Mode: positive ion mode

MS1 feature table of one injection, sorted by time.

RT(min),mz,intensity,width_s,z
13.69,729.586,8.1e0,12,-
13.71,124.968,8.9e0,8,-
13.72,153.134,9.1e0,9,-
13.72,281.060,9.1e0,12,-
13.72,748.608,8.1e0,11,-
13.72,133.937,7.1e0,16,-
13.76,614.525,2.6e1,10,-
13.76,245.897,2.5e1,27,-
13.76,100.964,1.9e1,34,-
13.76,250.877,1.7e1,17,-
13.76,149.945,1.6e1,18,-
13.76,137.976,1.4e1,10,-
13.76,672.558,1.0e1,6,-
13.76,487.317,9.2e0,10,-
13.77,142.997,1.6e1,17,-
13.77,313.928,8.1e0,10,-
13.79,791.642,1.7e1,5,-
13.81,184.942,8.0e0,11,-
13.81,113.024,6.1e0,9,-
13.81,773.587,5.1e0,7,-
13.82,135.981,2.0e1,20,-
13.84,283.283,8.1e0,10,-
13.84,112.976,5.1e0,8,-
13.86,468.420,1.1e1,5,-
13.88,143.001,1.2e1,7,-
13.88,553.459,8.1e0,9,-
13.89,760.608,2.0e1,7,-
13.89,774.629,1.1e1,7,-
13.89,468.409,9.6e0,11,-
13.89,730.590,9.1e0,9,-
13.89,171.156,5.0e0,5,-
13.91,313.924,1.2e1,6,-
13.91,438.401,9.1e0,8,-
13.91,157.001,8.8e0,6,-
13.91,761.602,8.1e0,3,-
13.93,297.103,1.1e1,9,-
13.93,128.038,9.1e0,10,-
13.93,408.390,8.1e0,7,-
13.93,108.911,7.1e0,7,-
13.93,221.094,4.1e0,6,-
